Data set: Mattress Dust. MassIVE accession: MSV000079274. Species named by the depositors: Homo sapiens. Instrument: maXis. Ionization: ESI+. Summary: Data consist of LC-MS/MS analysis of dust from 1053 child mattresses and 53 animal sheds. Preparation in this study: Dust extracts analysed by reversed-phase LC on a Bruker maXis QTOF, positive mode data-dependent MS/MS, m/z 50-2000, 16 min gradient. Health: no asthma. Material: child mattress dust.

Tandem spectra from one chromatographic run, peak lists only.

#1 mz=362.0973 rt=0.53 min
m/z=203.0523, intensity=100 | m/z=185.0418, intensity=31 | m/z=158.9963, intensity=21 | m/z=261.0280, intensity=21 | m/z=191.0379, intensity=13 | m/z=219.0197, intensity=12 | m/z=201.0094, intensity=11 | m/z=200.0429, intensity=11 | m/z=170.9956, intensity=10 | m/z=189.0083, intensity=9

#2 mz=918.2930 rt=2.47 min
m/z=202.0520, intensity=100 | m/z=381.1149, intensity=54 | m/z=122.0957, intensity=21 | m/z=383.1118, intensity=21 | m/z=220.0624, intensity=19

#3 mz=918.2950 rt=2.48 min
m/z=202.0512, intensity=100 | m/z=381.1163, intensity=50 | m/z=220.0618, intensity=27 | m/z=382.1140, intensity=24 | m/z=122.0954, intensity=20 | m/z=789.9937, intensity=17 | m/z=468.1386, intensity=17 | m/z=383.1116, intensity=15 | m/z=203.0506, intensity=15

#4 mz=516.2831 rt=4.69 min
m/z=516.2840, intensity=100 | m/z=144.0789, intensity=12 | m/z=177.1111, intensity=12 | m/z=513.2688, intensity=6 | m/z=514.2750, intensity=5 | m/z=166.0872, intensity=5

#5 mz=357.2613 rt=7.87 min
m/z=269.2469, intensity=100 | m/z=296.2944, intensity=52 | m/z=357.2617, intensity=37 | m/z=297.2986, intensity=18 | m/z=270.2506, intensity=16

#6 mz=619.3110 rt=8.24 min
m/z=619.3123, intensity=100 | m/z=617.3716, intensity=5 | m/z=499.3593, intensity=5 | m/z=539.3520, intensity=3 | m/z=500.3606, intensity=2

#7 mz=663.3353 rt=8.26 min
m/z=663.3358, intensity=100 | m/z=543.3857, intensity=5 | m/z=544.3920, intensity=2

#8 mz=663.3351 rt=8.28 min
m/z=663.3358, intensity=100 | m/z=543.3868, intensity=7 | m/z=563.3991, intensity=2 | m/z=544.3900, intensity=2

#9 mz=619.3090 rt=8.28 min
m/z=619.3081, intensity=100 | m/z=499.3625, intensity=9 | m/z=500.3635, intensity=4 | m/z=539.3615, intensity=4 | m/z=133.0858, intensity=3 | m/z=617.3825, intensity=2

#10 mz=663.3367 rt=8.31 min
m/z=663.3348, intensity=100 | m/z=544.3779, intensity=5 | m/z=543.3906, intensity=5 | m/z=661.4236, intensity=4

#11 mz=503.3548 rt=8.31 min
m/z=503.3553, intensity=100

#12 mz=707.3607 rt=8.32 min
m/z=707.3611, intensity=100 | m/z=606.4172, intensity=4

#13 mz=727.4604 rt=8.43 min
m/z=727.4587, intensity=100 | m/z=385.1879, intensity=5

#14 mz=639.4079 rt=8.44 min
m/z=639.4083, intensity=100 | m/z=637.3196, intensity=25

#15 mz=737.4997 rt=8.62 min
m/z=737.5010, intensity=100 | m/z=133.0896, intensity=2

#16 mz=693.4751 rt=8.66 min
m/z=693.4761, intensity=100

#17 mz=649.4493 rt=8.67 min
m/z=649.4503, intensity=100 | m/z=133.0873, intensity=1

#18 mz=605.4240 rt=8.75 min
m/z=605.4213, intensity=100 | m/z=177.1156, intensity=4

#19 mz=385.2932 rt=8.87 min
m/z=385.2921, intensity=100 | m/z=297.2789, intensity=12 | m/z=298.2817, intensity=3

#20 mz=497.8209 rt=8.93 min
m/z=497.8187, intensity=100 | m/z=377.2209, intensity=11 | m/z=144.0758, intensity=10 | m/z=495.3254, intensity=9

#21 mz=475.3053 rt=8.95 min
m/z=475.3047, intensity=100 | m/z=473.3431, intensity=25 | m/z=133.0815, intensity=12 | m/z=377.2105, intensity=12 | m/z=166.0894, intensity=10 | m/z=282.2808, intensity=9 | m/z=437.2337, intensity=9 | m/z=177.1118, intensity=7 | m/z=144.0736, intensity=7

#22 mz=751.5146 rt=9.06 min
m/z=751.5172, intensity=100

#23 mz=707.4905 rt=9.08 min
m/z=707.4904, intensity=100 | m/z=133.0871, intensity=2

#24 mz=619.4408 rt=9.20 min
m/z=619.4396, intensity=100

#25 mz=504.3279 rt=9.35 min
m/z=504.3271, intensity=100 | m/z=133.0865, intensity=8 | m/z=144.0771, intensity=8 | m/z=177.1107, intensity=7 | m/z=166.0875, intensity=6 | m/z=377.2173, intensity=6 | m/z=221.1355, intensity=5 | m/z=421.2390, intensity=4

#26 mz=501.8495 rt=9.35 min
m/z=133.0856, intensity=100 | m/z=144.0766, intensity=97 | m/z=177.1124, intensity=89 | m/z=166.0929, intensity=69 | m/z=221.1375, intensity=51 | m/z=419.2272, intensity=48 | m/z=377.2068, intensity=40 | m/z=481.2637, intensity=38 | m/z=334.1930, intensity=32

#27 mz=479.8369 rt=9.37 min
m/z=177.1135, intensity=100 | m/z=144.0782, intensity=66 | m/z=133.0845, intensity=62 | m/z=377.2125, intensity=52 | m/z=166.0879, intensity=52 | m/z=375.1988, intensity=40 | m/z=333.1840, intensity=33 | m/z=210.1150, intensity=27 | m/z=371.2417, intensity=27 | m/z=221.1388, intensity=24

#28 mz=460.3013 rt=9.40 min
m/z=460.2998, intensity=100 | m/z=333.1876, intensity=10 | m/z=133.0874, intensity=9 | m/z=144.0759, intensity=8 | m/z=458.3551, intensity=7

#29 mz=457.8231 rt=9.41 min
m/z=144.0767, intensity=100 | m/z=177.1116, intensity=95 | m/z=333.1852, intensity=93 | m/z=133.0865, intensity=84 | m/z=289.1622, intensity=57 | m/z=437.2308, intensity=56 | m/z=435.2777, intensity=55 | m/z=166.0875, intensity=54 | m/z=377.2164, intensity=54 | m/z=221.1377, intensity=53

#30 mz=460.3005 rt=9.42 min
m/z=460.3006, intensity=100 | m/z=333.1870, intensity=14 | m/z=377.2175, intensity=12

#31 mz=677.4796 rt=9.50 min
m/z=677.4818, intensity=100

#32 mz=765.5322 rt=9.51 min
m/z=765.5299, intensity=100

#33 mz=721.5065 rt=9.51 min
m/z=721.5063, intensity=100

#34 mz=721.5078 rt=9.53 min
m/z=721.5070, intensity=100 | m/z=177.1186, intensity=1

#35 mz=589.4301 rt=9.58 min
m/z=589.4292, intensity=100

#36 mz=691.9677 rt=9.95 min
m/z=133.0850, intensity=100 | m/z=144.0763, intensity=43 | m/z=221.1382, intensity=33 | m/z=188.1013, intensity=27

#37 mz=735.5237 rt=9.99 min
m/z=735.5228, intensity=100

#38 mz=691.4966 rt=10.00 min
m/z=691.4973, intensity=100 | m/z=133.0857, intensity=2

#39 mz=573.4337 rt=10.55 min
m/z=573.4330, intensity=100

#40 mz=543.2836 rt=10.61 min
m/z=543.2836, intensity=100 | m/z=399.1680, intensity=15 | m/z=490.1667, intensity=6 | m/z=457.1745, intensity=4

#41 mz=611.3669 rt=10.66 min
m/z=611.3669, intensity=100 | m/z=467.2530, intensity=46 | m/z=468.2581, intensity=13 | m/z=523.3164, intensity=13 | m/z=185.1139, intensity=7 | m/z=146.9827, intensity=5 | m/z=524.3183, intensity=5

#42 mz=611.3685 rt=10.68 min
m/z=611.3674, intensity=100 | m/z=467.2540, intensity=45 | m/z=468.2560, intensity=14 | m/z=523.3161, intensity=11 | m/z=185.1134, intensity=10 | m/z=524.3218, intensity=5 | m/z=323.1367, intensity=3 | m/z=469.2646, intensity=3 | m/z=341.1131, intensity=3 | m/z=525.2604, intensity=2

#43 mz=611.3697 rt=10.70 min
m/z=611.3697, intensity=100 | m/z=467.2543, intensity=33 | m/z=468.2562, intensity=12 | m/z=523.3155, intensity=8 | m/z=185.1142, intensity=6 | m/z=524.3206, intensity=3 | m/z=469.2642, intensity=2 | m/z=525.2658, intensity=2 | m/z=247.0690, intensity=2 | m/z=323.1407, intensity=2

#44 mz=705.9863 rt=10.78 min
m/z=177.1118, intensity=100 | m/z=133.0869, intensity=90 | m/z=221.1387, intensity=59 | m/z=144.0748, intensity=44 | m/z=188.1028, intensity=42 | m/z=155.0988, intensity=38 | m/z=289.1669, intensity=34 | m/z=210.1204, intensity=30 | m/z=166.0887, intensity=30 | m/z=232.1304, intensity=28

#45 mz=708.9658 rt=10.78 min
m/z=708.9664, intensity=100 | m/z=133.0851, intensity=16 | m/z=144.0750, intensity=14 | m/z=177.1124, intensity=9 | m/z=188.1023, intensity=9 | m/z=333.1793, intensity=6 | m/z=221.1366, intensity=5

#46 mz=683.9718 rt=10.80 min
m/z=144.0758, intensity=100 | m/z=177.1120, intensity=100 | m/z=188.1007, intensity=94 | m/z=133.0851, intensity=83 | m/z=166.0915, intensity=72 | m/z=377.2137, intensity=53 | m/z=210.1191, intensity=51 | m/z=333.1875, intensity=38 | m/z=499.3507, intensity=32 | m/z=513.3683, intensity=31

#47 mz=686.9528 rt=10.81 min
m/z=686.9538, intensity=100 | m/z=144.0744, intensity=7 | m/z=166.0869, intensity=7 | m/z=188.1015, intensity=6 | m/z=133.0853, intensity=5 | m/z=221.1319, intensity=5 | m/z=377.2135, intensity=4

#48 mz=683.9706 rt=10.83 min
m/z=133.0869, intensity=100 | m/z=177.1120, intensity=92 | m/z=144.0769, intensity=54 | m/z=166.0889, intensity=42 | m/z=188.1006, intensity=38 | m/z=221.1394, intensity=37 | m/z=377.2166, intensity=29 | m/z=102.0635, intensity=22

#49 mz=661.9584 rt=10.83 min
m/z=133.0862, intensity=100 | m/z=166.0893, intensity=88 | m/z=177.1104, intensity=66 | m/z=144.0768, intensity=47 | m/z=188.1011, intensity=28 | m/z=377.2131, intensity=26 | m/z=221.1392, intensity=23 | m/z=175.1004, intensity=21 | m/z=210.1104, intensity=18 | m/z=265.1630, intensity=17

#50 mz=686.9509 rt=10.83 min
m/z=686.9518, intensity=100 | m/z=133.0846, intensity=11 | m/z=144.0735, intensity=9 | m/z=166.0909, intensity=7

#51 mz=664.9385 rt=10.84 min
m/z=664.9390, intensity=100 | m/z=133.0847, intensity=6 | m/z=144.0725, intensity=5 | m/z=166.0911, intensity=5 | m/z=232.1277, intensity=4 | m/z=177.1106, intensity=4 | m/z=377.2158, intensity=4 | m/z=419.2213, intensity=4 | m/z=421.2410, intensity=3 | m/z=221.1455, intensity=3

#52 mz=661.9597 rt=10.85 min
m/z=166.0899, intensity=100 | m/z=133.0868, intensity=99 | m/z=659.4786, intensity=84 | m/z=177.1123, intensity=82 | m/z=144.0741, intensity=53 | m/z=289.1620, intensity=43 | m/z=441.3217, intensity=40 | m/z=421.2422, intensity=37 | m/z=377.2153, intensity=35 | m/z=178.1168, intensity=30

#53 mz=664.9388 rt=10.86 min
m/z=664.9388, intensity=100 | m/z=144.0765, intensity=12 | m/z=177.1112, intensity=5 | m/z=377.2136, intensity=5 | m/z=133.0847, intensity=4 | m/z=166.0909, intensity=4 | m/z=117.0903, intensity=4 | m/z=210.1174, intensity=3 | m/z=333.1937, intensity=3

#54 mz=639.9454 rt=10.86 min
m/z=133.0858, intensity=100 | m/z=177.1129, intensity=86 | m/z=144.0777, intensity=54 | m/z=377.2131, intensity=54 | m/z=166.0879, intensity=53 | m/z=188.1008, intensity=51 | m/z=333.1867, intensity=36 | m/z=146.0932, intensity=35 | m/z=221.1411, intensity=33 | m/z=421.2388, intensity=33

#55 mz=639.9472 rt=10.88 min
m/z=133.0851, intensity=100 | m/z=177.1127, intensity=66 | m/z=144.0765, intensity=62 | m/z=166.0906, intensity=55 | m/z=377.2157, intensity=48 | m/z=333.1911, intensity=40 | m/z=421.2392, intensity=29 | m/z=188.1029, intensity=29 | m/z=102.0640, intensity=21 | m/z=221.1401, intensity=21

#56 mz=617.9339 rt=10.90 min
m/z=177.1119, intensity=100 | m/z=133.0853, intensity=91 | m/z=615.4452, intensity=60 | m/z=166.0894, intensity=36 | m/z=221.1395, intensity=34 | m/z=144.0753, intensity=33 | m/z=377.2134, intensity=23 | m/z=333.1868, intensity=22 | m/z=117.0919, intensity=20 | m/z=421.2463, intensity=19

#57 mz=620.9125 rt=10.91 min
m/z=620.9120, intensity=100 | m/z=166.0884, intensity=9 | m/z=177.1129, intensity=7 | m/z=377.2131, intensity=5 | m/z=144.0758, intensity=5 | m/z=133.0854, intensity=4 | m/z=188.1027, intensity=3 | m/z=595.3236, intensity=3 | m/z=333.1895, intensity=3

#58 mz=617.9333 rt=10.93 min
m/z=133.0866, intensity=100 | m/z=144.0758, intensity=73 | m/z=177.1124, intensity=69 | m/z=166.0874, intensity=62 | m/z=615.4435, intensity=56 | m/z=210.1174, intensity=32 | m/z=283.1729, intensity=28 | m/z=188.0979, intensity=24 | m/z=421.2394, intensity=23 | m/z=377.2110, intensity=23

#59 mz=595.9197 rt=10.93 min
m/z=133.0858, intensity=100 | m/z=144.0752, intensity=62 | m/z=177.1128, intensity=50 | m/z=166.0897, intensity=43 | m/z=221.1356, intensity=31 | m/z=289.1600, intensity=28 | m/z=377.2148, intensity=27 | m/z=333.1901, intensity=24 | m/z=421.2383, intensity=22 | m/z=463.2584, intensity=21

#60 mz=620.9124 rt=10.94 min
m/z=620.9099, intensity=100 | m/z=144.0775, intensity=7 | m/z=133.0843, intensity=6 | m/z=221.1414, intensity=5
